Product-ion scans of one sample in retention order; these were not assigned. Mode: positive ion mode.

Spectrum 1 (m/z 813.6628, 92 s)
184.0723	999
185.0766	74

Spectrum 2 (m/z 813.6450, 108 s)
184.0726	999
185.0768	99

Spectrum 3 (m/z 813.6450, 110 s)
184.0723	999
185.0743	91

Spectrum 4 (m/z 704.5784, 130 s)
184.0726	999
185.0753	177
186.0789	21
704.5778	226

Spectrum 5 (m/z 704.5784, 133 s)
184.0726	999
185.0750	139
704.5765	153

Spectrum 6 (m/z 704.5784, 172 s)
184.0724	999
185.0755	114
704.5769	199

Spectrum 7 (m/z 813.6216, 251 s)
184.0728	868
185.0761	126
813.6187	999

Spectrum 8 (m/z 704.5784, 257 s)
184.0725	999
185.0766	197
686.5606	39
704.5786	215

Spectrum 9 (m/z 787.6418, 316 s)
125.0006	20
184.0727	999
185.0763	71

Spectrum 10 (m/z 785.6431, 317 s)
184.0726	999
185.0755	32
785.6493	266

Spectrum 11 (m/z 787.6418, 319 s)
184.0725	999
185.0756	67

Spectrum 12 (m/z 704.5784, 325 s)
184.0727	999
185.0762	147
704.5763	204

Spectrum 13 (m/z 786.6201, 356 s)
184.0723	999
185.0755	50

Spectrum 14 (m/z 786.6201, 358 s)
86.0963	27
184.0726	999
185.0758	53

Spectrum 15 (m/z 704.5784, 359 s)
184.0724	999
185.0756	152
704.5780	246

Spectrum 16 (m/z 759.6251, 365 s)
184.0727	999
185.0760	71
759.6326	191

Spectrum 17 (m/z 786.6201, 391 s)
184.0724	999
185.0765	67

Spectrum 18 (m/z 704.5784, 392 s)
184.0725	999
185.0758	124
704.5771	237

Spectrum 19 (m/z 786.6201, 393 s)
184.0726	999
185.0761	52

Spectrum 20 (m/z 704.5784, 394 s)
184.0726	999
185.0759	136
704.5769	239

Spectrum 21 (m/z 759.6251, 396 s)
184.0726	999
185.0773	29
759.6323	199

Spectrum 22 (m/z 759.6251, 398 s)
184.0727	999
185.0748	45
759.6335	165

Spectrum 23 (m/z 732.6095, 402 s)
184.0726	999
185.0758	193
732.6060	294

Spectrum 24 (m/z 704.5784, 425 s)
184.0728	999
185.0761	150
704.5776	235

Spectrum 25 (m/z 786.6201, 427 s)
184.0725	999
185.0762	54

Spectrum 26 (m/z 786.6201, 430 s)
184.0726	999
185.0765	90
186.0762	20

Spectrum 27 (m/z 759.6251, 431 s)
184.0723	999
185.0765	62
759.6338	209

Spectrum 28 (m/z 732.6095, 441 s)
89.0583	21
184.0724	999
185.0763	127
732.6088	276

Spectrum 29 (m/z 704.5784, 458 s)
184.0726	999
185.0758	155
704.5779	233

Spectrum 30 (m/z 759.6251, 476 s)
184.0727	999
185.0756	58
759.6332	207

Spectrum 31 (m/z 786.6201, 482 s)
184.0723	999
185.0756	40

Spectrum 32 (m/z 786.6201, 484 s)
184.0726	999
185.0764	52

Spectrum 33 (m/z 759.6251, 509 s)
184.0726	999
185.0761	52
759.6337	242

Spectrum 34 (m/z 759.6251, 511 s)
184.0724	999
185.0763	54
759.6323	219

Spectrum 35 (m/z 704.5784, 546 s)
184.0725	999
185.0751	137
704.5760	229

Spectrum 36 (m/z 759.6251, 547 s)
86.0967	20
184.0724	999
185.0768	64
759.6346	297

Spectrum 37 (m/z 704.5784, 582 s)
184.0727	999
185.0756	141
704.5768	180

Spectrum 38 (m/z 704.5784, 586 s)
184.0730	999
185.0758	107
704.5772	187

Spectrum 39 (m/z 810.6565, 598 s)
184.0728	999
185.0754	30
810.6534	142

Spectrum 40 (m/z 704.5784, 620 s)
184.0729	999
185.0758	152
704.5776	238

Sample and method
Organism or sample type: Homo sapiens
MS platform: 6545 Q-TOF LC/MS
Dose: 8 uL injection
Study: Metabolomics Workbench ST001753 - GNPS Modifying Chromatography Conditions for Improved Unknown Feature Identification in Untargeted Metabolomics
